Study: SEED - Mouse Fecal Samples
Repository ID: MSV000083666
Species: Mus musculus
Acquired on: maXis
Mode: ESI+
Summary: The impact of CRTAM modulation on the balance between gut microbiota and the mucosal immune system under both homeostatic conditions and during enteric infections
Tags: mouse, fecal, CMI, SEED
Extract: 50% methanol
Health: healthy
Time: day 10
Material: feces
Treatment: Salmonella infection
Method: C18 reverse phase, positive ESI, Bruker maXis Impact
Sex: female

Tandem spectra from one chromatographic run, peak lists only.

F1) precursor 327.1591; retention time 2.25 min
Ion m/z: 84.0783, 103.0527, 120.0793, 126.0525, 136.0760, 155.0818, 165.0536, 183.0789, 184.0829, 191.0314, 208.0636, 211.0738, 239.0699, 240.0730, 241.0507, 253.0848, 255.0644, 271.0979, 285.1117, 297.1119, 298.1148, 327.1549
relative abundance: 84, 73, 1000, 49, 124, 82, 179, 127, 52, 58, 55, 71, 345, 56, 54, 55, 50, 225, 147, 151, 79, 116

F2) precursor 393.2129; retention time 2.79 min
Ion m/z: 120.0803, 204.0875, 216.0874, 217.0901, 218.1028, 226.0706, 229.0953, 230.1033, 240.0874, 241.0911, 246.0973, 258.0977, 268.0820, 272.1144, 283.0930, 300.1085, 301.1111, 315.1183, 361.1234
relative abundance: 23, 43, 1000, 118, 34, 33, 21, 113, 464, 83, 123, 46, 61, 48, 27, 668, 115, 29, 28

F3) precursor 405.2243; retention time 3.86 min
Ion m/z: 70.0630, 72.0807, 120.0799, 129.1032, 131.0833, 133.1010, 159.1178, 162.1116, 175.0741, 175.1096, 204.0999, 211.1446, 251.1489, 253.1930, 254.2047, 271.2035, 309.2220, 329.2115, 335.2372, 353.2438, 387.2145, 405.2251
relative abundance: 56, 43, 85, 47, 38, 35, 51, 37, 44, 38, 49, 38, 40, 109, 36, 72, 53, 61, 49, 114, 54, 1000

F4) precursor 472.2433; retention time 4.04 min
Ion m/z: 86.0976, 110.0708, 124.0738, 138.0902, 156.0774, 166.0843, 168.0640, 180.1012, 181.1046, 303.1695, 304.1730, 347.1597, 348.1669, 469.3080
relative abundance: 20, 39, 47, 22, 44, 21, 74, 1000, 98, 163, 30, 220, 21, 28

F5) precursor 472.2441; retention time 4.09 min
Ion m/z: 124.0732, 168.0648, 180.1009, 181.1040, 303.1695, 304.1711, 347.1598, 348.1671
relative abundance: 27, 64, 1000, 95, 113, 29, 210, 47

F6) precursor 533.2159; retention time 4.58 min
Ion m/z: 142.9379, 144.9363, 145.0997, 147.1166, 159.1176, 173.1335, 399.2205, 411.2542, 413.2715, 417.2391, 418.2380, 429.2311, 435.2463, 447.2404, 465.2498, 495.1735, 513.1846, 530.3525, 531.1990, 531.2817, 531.3268, 533.2108
relative abundance: 1000, 25, 30, 31, 26, 27, 28, 45, 86, 108, 47, 45, 45, 41, 45, 29, 31, 29, 135, 33, 51, 86

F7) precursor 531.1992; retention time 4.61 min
Ion m/z: 105.0695, 124.0773, 142.9377, 159.1180, 184.1328, 213.1539, 332.0890, 341.2421, 377.3170, 395.3335, 411.2506, 413.2769, 413.3413, 415.3230, 429.2394, 445.2238, 447.2440, 465.2574, 528.2983, 529.3126, 529.3566, 531.1996
relative abundance: 40, 34, 1000, 54, 34, 38, 49, 43, 55, 81, 149, 38, 49, 114, 38, 38, 41, 39, 51, 98, 60, 317

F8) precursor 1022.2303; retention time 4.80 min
Ion m/z: 159.1172, 161.1339, 313.2188, 337.2510, 338.2538, 355.2642, 356.2671, 357.2722, 373.2744, 374.2779, 375.2805, 391.2839, 392.2886, 431.2752, 632.4113, 632.9159, 633.4145, 817.5859
relative abundance: 36, 28, 23, 71, 23, 1000, 292, 41, 942, 224, 36, 140, 23, 21, 36, 27, 23, 23

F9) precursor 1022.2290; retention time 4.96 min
Ion m/z: 159.1163, 337.2526, 338.2554, 355.2632, 356.2665, 357.2694, 373.2735, 374.2770, 375.2810, 391.2840, 392.2874, 393.2910, 817.5822, 818.5872
relative abundance: 31, 84, 24, 698, 163, 25, 1000, 256, 37, 636, 171, 31, 49, 28

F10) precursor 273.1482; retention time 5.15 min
Ion m/z: 88.0742, 91.0571, 102.0906, 106.0856, 108.0875, 119.0823, 205.1012, 230.2454, 231.2475, 256.2614
relative abundance: 451, 103, 104, 463, 92, 130, 99, 162, 88, 1000

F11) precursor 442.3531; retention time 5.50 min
Ion m/z: 81.0676, 107.0901, 109.0981, 114.0676, 119.0849, 121.1048, 123.0798, 123.1166, 133.0999, 135.1159, 147.1191, 149.1308, 159.1156, 161.1306, 173.1323, 175.1499, 189.1616, 263.2347, 369.2787, 424.3065, 426.2945, 442.3537
relative abundance: 263, 302, 522, 254, 275, 307, 257, 514, 343, 340, 299, 331, 278, 507, 299, 263, 278, 334, 257, 292, 304, 1000

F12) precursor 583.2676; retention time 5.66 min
Ion m/z: 142.9378, 144.9332, 146.0594, 147.0626, 174.0538, 175.0564, 187.1500, 189.1640, 192.0647, 193.0694, 269.1894, 337.2601, 405.3187, 423.3251, 424.3313, 445.3091, 446.3065, 463.3186, 464.3193, 465.3228, 543.2725, 583.2677
relative abundance: 859, 51, 688, 83, 438, 61, 34, 40, 515, 51, 37, 37, 46, 64, 36, 152, 63, 478, 116, 37, 36, 1000

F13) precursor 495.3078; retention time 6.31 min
Ion m/z: 155.0085, 175.1487, 313.2732, 314.2808, 493.2911, 495.3090
relative abundance: 50, 19, 151, 21, 295, 1000

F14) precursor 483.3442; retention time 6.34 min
Ion m/z: 149.0958, 149.1315, 480.3149, 481.3282, 483.3454
relative abundance: 23, 23, 64, 273, 1000

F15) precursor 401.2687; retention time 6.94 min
Ion m/z: 95.0857, 107.0848, 109.1003, 123.0789, 135.1155, 147.1149, 149.1304, 151.0747, 152.0777, 177.0900, 177.1292, 177.1635, 189.0893, 191.1075, 191.1799, 192.1086, 203.1803, 205.1249, 263.2003, 283.2656, 342.2051, 345.2349
relative abundance: 37, 30, 31, 57, 68, 22, 39, 1000, 111, 31, 23, 29, 27, 129, 27, 29, 27, 40, 22, 25, 25, 22

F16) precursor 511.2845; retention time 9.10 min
Ion m/z: 142.9380, 143.9378, 144.9350, 184.8866, 256.2643, 283.2643, 511.2872
relative abundance: 1000, 27, 77, 37, 129, 73, 27

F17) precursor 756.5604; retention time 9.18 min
Ion m/z: 184.0741, 184.8896, 226.9509, 502.3376, 756.5609
relative abundance: 8, 6, 13, 14, 1000

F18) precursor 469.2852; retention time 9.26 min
Ion m/z: 401.3005, 402.3028, 467.2258
relative abundance: 1000, 420, 47

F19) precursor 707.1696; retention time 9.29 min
Ion m/z: 184.0716, 184.8901, 200.9507, 216.9199, 226.9524, 320.8626, 346.7848, 357.0708, 401.2997, 402.3038, 427.3132, 428.3210, 707.1687
relative abundance: 23, 31, 40, 25, 26, 20, 21, 38, 73, 26, 42, 29, 1000

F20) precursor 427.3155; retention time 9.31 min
Ion m/z: 90.9755, 158.9664, 184.8878, 242.8471, 311.2958, 425.3614, 427.3150
relative abundance: 116, 74, 270, 77, 54, 49, 1000

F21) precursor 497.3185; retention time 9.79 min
Ion m/z: 90.9612, 90.9750, 121.0140, 128.9582, 158.9633, 184.8913, 209.0809, 226.9502, 429.3317, 430.3367, 431.3352, 494.5693, 495.2270, 495.5692, 497.3199
relative abundance: 22, 70, 27, 32, 113, 50, 33, 82, 1000, 305, 26, 53, 23, 54, 26

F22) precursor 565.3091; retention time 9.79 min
Ion m/z: 90.9758, 158.9623, 184.8886, 226.9516, 281.2947, 282.2780, 283.2834, 284.2949, 298.3472, 299.3016, 310.3098, 311.3123, 312.3319, 327.3361, 429.3313, 430.3339, 431.3419, 563.3718
relative abundance: 65, 117, 44, 83, 46, 135, 42, 21, 25, 41, 154, 74, 32, 46, 1000, 212, 71, 25

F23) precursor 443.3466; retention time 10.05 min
Ion m/z: 67.6625, 90.9782, 184.8910, 443.3453
relative abundance: 66, 65, 97, 1000

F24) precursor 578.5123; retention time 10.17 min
Ion m/z: 80.9467, 90.9757, 128.9549, 158.9643, 184.8872, 200.9498, 216.9213, 218.9183, 226.9560, 252.8739, 443.3390, 575.4142, 576.4189, 576.4700, 578.5138
relative abundance: 35, 29, 31, 96, 48, 44, 97, 36, 61, 38, 31, 54, 64, 44, 1000

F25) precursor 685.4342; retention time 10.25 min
Ion m/z: 123.0434, 158.9635, 175.0348, 200.9500, 208.8967, 216.9241, 218.9186, 226.9510, 342.8669, 617.4514, 662.7868, 663.1160, 683.3188, 683.5423, 685.4351
relative abundance: 63, 110, 50, 69, 55, 273, 93, 372, 51, 70, 55, 56, 51, 57, 1000

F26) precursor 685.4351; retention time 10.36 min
Ion m/z: 80.9475, 82.9441, 90.9773, 158.9640, 193.0832, 200.9520, 216.9223, 218.9220, 226.9509, 237.1066, 311.2950, 343.2259, 485.3525, 617.4630, 682.1373, 682.4647, 682.8012, 683.1291, 683.4470, 685.4379
relative abundance: 33, 38, 49, 148, 34, 39, 259, 78, 210, 42, 44, 42, 51, 38, 84, 124, 53, 62, 43, 1000

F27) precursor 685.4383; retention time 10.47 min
Ion m/z: 149.0180, 158.9642, 200.9494, 216.9229, 218.9212, 226.9507, 243.9429, 342.8684, 352.8952, 410.8634, 667.4497, 682.1306, 682.4661, 682.7958, 683.1489, 683.4243, 683.5256, 683.7988, 685.4347
relative abundance: 43, 152, 45, 324, 91, 393, 40, 37, 44, 44, 83, 198, 151, 74, 61, 76, 41, 44, 1000

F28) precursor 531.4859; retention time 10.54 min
Ion m/z: 90.9757, 158.9642, 190.9240, 200.9490, 226.9502, 529.3519, 529.4180, 531.4863
relative abundance: 163, 146, 24, 72, 143, 20, 35, 1000

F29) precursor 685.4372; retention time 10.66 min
Ion m/z: 158.9618, 206.8911, 216.9224, 218.9204, 226.9502, 237.1099, 321.2367, 343.2158, 344.8664, 362.9289, 410.8535, 617.5161, 683.4420, 685.4366
relative abundance: 49, 28, 238, 72, 270, 32, 53, 26, 31, 30, 29, 68, 61, 1000

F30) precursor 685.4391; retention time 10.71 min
Ion m/z: 80.9471, 90.9746, 158.9633, 181.0844, 216.9207, 218.9193, 226.9506, 243.9436, 343.2267, 352.8951, 614.9943, 619.4807, 683.4167, 685.4377
relative abundance: 24, 40, 45, 24, 159, 77, 258, 41, 26, 38, 30, 25, 43, 1000
